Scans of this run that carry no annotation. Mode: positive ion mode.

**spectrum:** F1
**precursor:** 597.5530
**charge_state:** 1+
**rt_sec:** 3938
Product m/z  I(rel)
580.582  0.03
579.908  0.11
541.644  0.04
365.347  0.03
311.213  1.00
269.239  0.12
237.166  0.04
203.140  0.05
174.967  0.10
171.097  0.04

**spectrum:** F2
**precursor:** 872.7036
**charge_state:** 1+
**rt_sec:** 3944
Product m/z  I(rel)
854.853  0.78
846.532  0.29
844.129  0.34
813.505  0.25
812.529  0.24
743.475  0.23
684.342  0.53
599.703  0.43
598.589  1.00
184.065  0.54

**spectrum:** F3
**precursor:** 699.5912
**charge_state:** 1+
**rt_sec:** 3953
Product m/z  I(rel)
682.403  0.02
681.568  0.51
429.296  1.00
385.424  0.03
375.365  0.12
357.211  0.34
269.317  0.03

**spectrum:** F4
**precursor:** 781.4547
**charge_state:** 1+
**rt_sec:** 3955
Product m/z  I(rel)
764.327  0.52
763.060  0.04
722.830  0.03
683.582  0.03
407.360  1.00
392.411  0.03
389.457  0.39
339.986  0.09
305.286  0.02

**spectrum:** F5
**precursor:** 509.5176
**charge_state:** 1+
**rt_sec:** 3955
Product m/z  I(rel)
456.143  0.03
455.455  1.00
454.477  0.32
453.431  0.03
437.531  0.03
435.446  0.20
434.441  0.06
419.437  0.02

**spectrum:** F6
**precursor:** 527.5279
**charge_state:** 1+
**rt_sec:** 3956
Product m/z  I(rel)
527.529  0.18
510.473  0.05
509.540  1.00
471.138  0.03
455.551  0.13
454.334  0.05
323.324  0.02

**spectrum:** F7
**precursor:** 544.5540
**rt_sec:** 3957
Product m/z  I(rel)
532.280  0.10
527.535  0.14
514.554  1.00
499.553  0.50
489.511  0.18
471.209  0.55
450.453  0.51
292.231  0.25
269.782  0.22
262.178  0.36

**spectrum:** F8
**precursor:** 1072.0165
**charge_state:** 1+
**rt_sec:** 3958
Product m/z  I(rel)
1072.001  1.00
1054.712  0.06
1053.955  0.28
1035.937  0.06
1034.186  0.05
983.715  0.10
966.883  0.05
691.842  0.06
571.605  0.05
445.296  0.05

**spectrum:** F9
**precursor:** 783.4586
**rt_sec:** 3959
Product m/z  I(rel)
766.560  0.70
765.908  0.23
765.142  0.12
724.630  0.30
409.395  1.00
407.418  0.78
391.467  0.32
390.358  0.26
389.453  0.24
339.929  0.16

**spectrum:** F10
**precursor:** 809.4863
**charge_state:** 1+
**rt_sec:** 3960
Product m/z  I(rel)
791.926  0.47
791.100  0.37
742.558  0.38
689.467  0.25
683.761  0.27
647.742  0.37
629.583  1.00
628.702  0.20
340.924  0.26
264.262  0.18

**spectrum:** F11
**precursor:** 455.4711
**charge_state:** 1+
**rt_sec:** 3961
Product m/z  I(rel)
413.453  0.36
383.219  1.00
371.384  0.37
370.266  0.38
356.310  0.31
329.303  0.31
315.390  0.37
314.299  0.49
252.316  0.39
251.260  0.38

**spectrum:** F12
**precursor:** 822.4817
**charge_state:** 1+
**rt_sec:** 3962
Product m/z  I(rel)
804.495  1.00
762.623  0.30
746.791  0.22
677.908  0.56
642.602  0.73
594.605  0.41
570.371  0.51
463.336  0.29
341.318  0.26
325.242  0.24

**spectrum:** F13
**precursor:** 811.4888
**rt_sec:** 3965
Product m/z  I(rel)
793.833  0.32
768.694  1.00
767.789  0.33
752.538  0.60
751.666  0.16
713.557  0.98
649.749  0.51
631.740  0.95
630.705  0.32
184.014  0.47

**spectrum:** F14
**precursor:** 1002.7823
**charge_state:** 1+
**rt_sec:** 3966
Product m/z  I(rel)
984.996  0.32
983.839  1.00
965.516  0.31
961.543  0.15
943.830  0.21
942.017  0.28
901.539  0.15
884.817  0.17
781.724  0.28
744.184  0.14

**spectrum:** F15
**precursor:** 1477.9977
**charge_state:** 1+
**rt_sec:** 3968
Product m/z  I(rel)
902.608  0.16
901.609  0.23
878.609  0.15
877.506  0.46
876.501  1.00
875.544  0.72
874.528  0.17
603.570  0.16
602.513  0.33
601.509  0.33

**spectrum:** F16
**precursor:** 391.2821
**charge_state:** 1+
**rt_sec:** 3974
Product m/z  I(rel)
373.003  0.60
363.188  0.31
355.440  0.38
311.054  0.10
294.310  1.00
177.119  0.34
173.134  0.32
157.102  0.12
148.911  0.12
132.889  0.08

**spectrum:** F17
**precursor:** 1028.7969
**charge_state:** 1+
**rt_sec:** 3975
Product m/z  I(rel)
1011.542  0.19
1010.851  0.18
1009.984  0.51
997.665  0.13
985.617  0.20
969.686  0.14
968.775  1.00
967.888  0.26
845.707  0.17
844.834  0.14

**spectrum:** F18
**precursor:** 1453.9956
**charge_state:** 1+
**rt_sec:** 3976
Product m/z  I(rel)
1435.757  0.41
879.519  0.38
878.600  0.70
877.477  1.00
853.498  0.47
852.546  0.63
851.628  0.75
850.593  0.58
660.579  0.35
602.628  0.32

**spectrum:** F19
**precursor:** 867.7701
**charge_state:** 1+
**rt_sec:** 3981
Product m/z  I(rel)
850.559  0.16
849.928  0.68
769.707  0.34
733.776  0.20
705.939  0.68
687.788  1.00
686.653  0.16
671.379  0.17
584.171  0.17
347.291  0.14

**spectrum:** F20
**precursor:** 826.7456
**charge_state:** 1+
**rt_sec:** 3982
Product m/z  I(rel)
810.007  0.73
809.333  0.93
773.653  0.53
756.851  0.49
703.926  0.51
696.435  0.35
668.847  1.00
655.894  0.36
626.552  0.56
552.486  0.35

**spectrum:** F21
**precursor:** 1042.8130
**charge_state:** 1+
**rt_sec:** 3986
Product m/z  I(rel)
658.551  1.00
640.541  0.05
578.585  0.04
560.575  0.75
542.564  0.02
385.272  0.16
310.309  0.19
307.299  0.02

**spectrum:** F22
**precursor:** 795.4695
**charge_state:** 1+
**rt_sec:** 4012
Product m/z  I(rel)
777.867  0.09
633.693  0.27
617.824  0.19
616.974  0.15
615.738  1.00
614.584  0.10
603.768  0.08
462.377  0.08
319.235  0.08
265.190  0.09

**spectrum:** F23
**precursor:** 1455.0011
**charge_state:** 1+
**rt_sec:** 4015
Product m/z  I(rel)
1437.962  0.52
880.608  0.67
879.600  0.94
878.569  1.00
877.571  0.56
853.667  0.65
852.630  0.93
851.523  0.75
850.544  0.72
577.513  0.42

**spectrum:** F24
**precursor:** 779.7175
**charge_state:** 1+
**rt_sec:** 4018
Product m/z  I(rel)
761.958  1.00
722.332  0.31
655.862  0.44
601.682  0.35
600.622  0.30
523.724  0.75
521.415  0.29
511.307  0.36
257.311  0.43
171.063  0.28

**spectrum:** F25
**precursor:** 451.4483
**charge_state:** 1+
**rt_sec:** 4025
Product m/z  I(rel)
451.443  0.31
433.466  0.02
397.379  1.00
379.393  0.04
377.349  0.17
361.435  0.03
359.323  0.06

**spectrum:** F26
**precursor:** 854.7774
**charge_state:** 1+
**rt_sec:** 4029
Product m/z  I(rel)
837.035  1.00
823.987  0.17
811.730  0.19
796.586  0.22
795.713  0.49
791.935  0.22
714.547  0.14
518.693  0.19
507.348  0.15
357.208  0.16

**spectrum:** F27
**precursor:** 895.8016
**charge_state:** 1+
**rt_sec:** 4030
Product m/z  I(rel)
878.792  0.17
878.029  0.51
876.976  0.21
859.819  0.15
836.497  1.00
818.210  0.13
638.828  0.12
499.389  0.23
497.382  0.26
485.520  0.12

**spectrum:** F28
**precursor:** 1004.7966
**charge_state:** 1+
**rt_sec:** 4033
Product m/z  I(rel)
986.989  0.73
985.951  1.00
977.383  0.45
944.699  0.51
943.901  0.32
940.731  0.22
906.709  0.23
766.549  0.37
748.766  0.52
561.625  0.23

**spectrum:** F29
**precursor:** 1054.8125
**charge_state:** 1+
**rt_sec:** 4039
Product m/z  I(rel)
1037.879  0.07
1036.828  0.38
1010.690  0.03
996.645  0.05
995.761  1.00
994.722  0.17
871.843  0.30
870.784  0.05
768.726  0.21
526.400  0.05

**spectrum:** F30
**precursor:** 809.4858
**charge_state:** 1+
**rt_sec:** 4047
Product m/z  I(rel)
792.490  0.17
791.528  0.06
436.057  0.05
435.426  1.00
417.398  0.39
340.069  0.13
291.336  0.02

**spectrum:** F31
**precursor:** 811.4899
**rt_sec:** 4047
Product m/z  I(rel)
794.585  0.51
793.979  0.27
752.724  0.17
437.445  1.00
436.490  0.52
435.458  0.97
419.448  0.48
418.471  0.21
417.514  0.42
342.101  0.15

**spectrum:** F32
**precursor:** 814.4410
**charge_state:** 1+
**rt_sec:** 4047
Product m/z  I(rel)
814.443  1.00
673.513  0.32
651.531  0.07
633.899  0.04
479.477  0.03
292.942  0.04
184.073  0.24
164.008  0.08
120.966  0.08
103.111  0.03

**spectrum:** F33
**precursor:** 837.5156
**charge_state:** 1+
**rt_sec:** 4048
Product m/z  I(rel)
821.824  0.22
820.935  0.54
819.901  0.24
795.756  0.25
791.572  1.00
761.629  0.84
653.572  0.74
574.538  0.18
565.502  0.20
481.701  0.17

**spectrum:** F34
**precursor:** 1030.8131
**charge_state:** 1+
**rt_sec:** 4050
Product m/z  I(rel)
1011.967  0.81
1000.837  0.25
999.917  0.45
995.239  0.26
970.686  1.00
969.745  0.47
774.513  0.19
766.619  0.39
651.564  0.25
561.639  0.22

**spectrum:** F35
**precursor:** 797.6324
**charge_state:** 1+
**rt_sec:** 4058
Product m/z  I(rel)
797.633  1.00
766.617  0.04
765.608  0.03
199.085  0.08
198.084  0.36
197.080  0.77
149.132  0.03
123.117  0.03
109.101  0.04
95.085  0.04

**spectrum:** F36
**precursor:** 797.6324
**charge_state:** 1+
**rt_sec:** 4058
Product m/z  I(rel)
779.839  0.50
755.476  0.56
715.511  0.72
617.849  0.39
613.608  0.33
601.572  0.51
600.583  0.27
586.655  0.30
198.065  0.52
197.033  1.00

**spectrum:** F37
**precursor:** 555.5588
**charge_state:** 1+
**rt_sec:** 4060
Product m/z  I(rel)
539.105  0.13
537.521  0.35
520.441  0.17
519.238  0.28
499.187  1.00
465.374  0.25
427.221  0.07
340.348  0.22
162.012  0.10

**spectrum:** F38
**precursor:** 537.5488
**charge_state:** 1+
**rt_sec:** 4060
Product m/z  I(rel)
483.554  1.00
482.498  0.32
465.534  0.04
462.548  0.07
447.469  0.03
342.311  0.03

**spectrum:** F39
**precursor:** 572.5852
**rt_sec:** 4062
Product m/z  I(rel)
572.577  1.00
553.437  0.09
530.453  0.22
528.490  0.07
502.661  0.04
353.214  0.04
323.201  0.05
289.276  0.03
212.152  0.03
163.137  0.04

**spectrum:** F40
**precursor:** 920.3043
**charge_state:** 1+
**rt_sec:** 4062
Product m/z  I(rel)
299.061  0.44
295.102  0.08
285.009  0.07
281.050  0.32
239.094  0.43
225.042  1.00
221.084  0.97
207.031  0.07
167.055  0.15
149.044  0.71

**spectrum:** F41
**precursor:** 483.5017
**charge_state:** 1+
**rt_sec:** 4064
Product m/z  I(rel)
465.358  0.76
463.531  0.67
427.471  0.42
411.448  1.00
399.480  0.50
384.445  0.54
329.335  0.64
315.331  0.54
314.375  0.53
300.271  0.54

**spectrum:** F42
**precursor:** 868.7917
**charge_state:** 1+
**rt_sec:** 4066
Product m/z  I(rel)
851.895  0.92
850.873  1.00
825.546  0.56
823.907  0.56
809.917  0.45
809.094  0.48
796.856  0.41
783.866  0.41
781.526  0.49
588.678  0.42

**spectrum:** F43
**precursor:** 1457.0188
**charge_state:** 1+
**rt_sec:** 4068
Product m/z  I(rel)
1440.152  0.33
1098.049  0.30
880.540  0.44
879.595  0.67
878.576  0.42
855.520  0.24
854.510  0.55
853.613  1.00
852.604  0.29
851.493  0.22

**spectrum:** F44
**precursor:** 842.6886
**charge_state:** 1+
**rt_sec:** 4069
Product m/z  I(rel)
826.060  0.43
824.799  1.00
823.892  0.72
806.889  0.29
800.267  0.37
784.695  0.50
744.830  0.41
548.466  0.29
446.458  0.51
237.300  0.61

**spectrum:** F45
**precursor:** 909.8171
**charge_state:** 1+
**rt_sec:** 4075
Product m/z  I(rel)
892.869  0.12
891.967  0.82
890.906  0.11
881.187  0.29
850.797  0.13
657.355  0.13
649.589  1.00
645.332  0.15
625.667  0.14
283.025  0.28

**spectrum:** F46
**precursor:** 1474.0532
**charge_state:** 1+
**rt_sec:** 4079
Product m/z  I(rel)
1298.276  0.21
576.500  0.15
575.504  0.11
404.038  0.08
296.949  0.12
278.940  0.21
274.968  1.00
265.254  0.09
256.954  0.07
185.144  0.07

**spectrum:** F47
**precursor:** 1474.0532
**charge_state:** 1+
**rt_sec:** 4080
Product m/z  I(rel)
900.539  0.86
899.486  1.00
898.536  0.31
897.593  0.40
878.496  0.33
873.473  0.40
872.522  0.70
871.469  0.56
850.519  0.40
849.480  0.48

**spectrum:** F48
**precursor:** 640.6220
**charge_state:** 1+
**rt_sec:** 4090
Product m/z  I(rel)
624.417  0.71
623.554  0.79
622.551  1.00
605.437  0.38
596.545  0.29
583.386  0.29
542.710  0.23
539.697  0.25
493.452  0.29
431.268  0.26

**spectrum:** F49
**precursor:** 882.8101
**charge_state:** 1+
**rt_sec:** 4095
Product m/z  I(rel)
864.850  0.43
795.482  1.00
479.479  0.28
478.283  0.18
451.448  0.31
416.353  0.18
278.939  0.52
213.182  0.17
207.995  0.17
123.081  0.17

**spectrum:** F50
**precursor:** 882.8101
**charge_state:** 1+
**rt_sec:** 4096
Product m/z  I(rel)
865.744  0.20
864.949  0.31
864.315  0.17
825.802  0.09
823.915  0.19
822.697  0.19
795.627  1.00
794.500  0.53
769.885  0.11
748.613  0.09

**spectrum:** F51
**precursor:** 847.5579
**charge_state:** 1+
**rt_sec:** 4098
Product m/z  I(rel)
829.798  0.35
828.988  0.87
811.740  0.28
787.406  0.40
749.840  0.27
590.479  0.26
423.394  1.00
395.457  0.43
381.469  0.30
339.376  0.29

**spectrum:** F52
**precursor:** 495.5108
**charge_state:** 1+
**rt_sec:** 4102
Product m/z  I(rel)
439.228  1.00
411.459  0.51
397.425  0.52
383.339  0.64
369.371  0.56
355.339  0.69
341.307  0.61
327.280  0.54
313.245  0.54
299.282  0.52

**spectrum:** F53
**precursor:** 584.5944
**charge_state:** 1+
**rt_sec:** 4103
Product m/z  I(rel)
575.787  0.26
567.539  0.99
566.619  1.00
539.566  0.18
526.403  0.26
524.430  0.24
510.502  0.23
496.194  0.23
371.247  0.40
307.032  0.21

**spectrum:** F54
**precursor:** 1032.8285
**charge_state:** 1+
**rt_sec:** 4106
Product m/z  I(rel)
1015.202  0.47
1014.138  0.26
999.827  0.73
974.069  0.23
972.835  1.00
972.023  0.30
947.511  0.19
768.720  0.36
652.645  0.26
504.509  0.20

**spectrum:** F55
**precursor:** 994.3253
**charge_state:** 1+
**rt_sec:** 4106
Product m/z  I(rel)
299.061  0.35
295.102  0.22
281.050  0.32
239.094  0.50
226.043  0.18
225.042  0.75
222.084  0.28
221.084  1.00
167.055  0.14
149.044  0.74

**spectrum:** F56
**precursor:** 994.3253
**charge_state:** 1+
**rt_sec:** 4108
Product m/z  I(rel)
355.070  0.10
299.061  0.36
295.102  0.21
281.050  0.30
239.094  0.42
225.042  0.76
221.084  1.00
207.032  0.06
167.055  0.10
149.044  0.58

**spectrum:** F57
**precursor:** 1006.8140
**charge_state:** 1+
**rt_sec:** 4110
Product m/z  I(rel)
990.045  0.46
988.986  0.76
987.948  0.85
979.321  0.28
962.739  0.30
951.803  0.37
768.687  1.00
750.593  0.40
687.988  0.36
478.453  0.63

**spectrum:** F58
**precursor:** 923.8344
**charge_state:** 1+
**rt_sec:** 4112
Product m/z  I(rel)
906.949  0.20
906.012  1.00
905.282  0.43
879.896  0.19
878.739  0.32
864.863  0.37
861.975  0.19
838.712  0.23
836.035  0.39
643.480  0.27

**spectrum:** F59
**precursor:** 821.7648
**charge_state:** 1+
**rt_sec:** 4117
Product m/z  I(rel)
785.700  1.00
433.194  0.43
349.045  0.47
347.975  0.49
240.997  0.48
201.886  0.54
184.074  0.90
176.922  0.42
170.078  0.48
167.979  0.52

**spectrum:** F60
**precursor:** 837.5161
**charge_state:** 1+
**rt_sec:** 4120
Product m/z  I(rel)
821.562  0.20
820.576  0.19
791.607  1.00
779.724  0.11
761.557  0.48
653.638  0.32
464.507  0.62
463.550  0.17
446.462  0.46
339.899  0.10

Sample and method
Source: Mus musculus
Mass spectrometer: LTQ Orbitrap Velos
Time: 1 days
Strain: C57BL/6J
Treatment: West Nile virus E218A mutant
Method: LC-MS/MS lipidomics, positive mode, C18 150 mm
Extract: MPLEx chloroform/methanol, lipid phase
Material: brain cortex
Title: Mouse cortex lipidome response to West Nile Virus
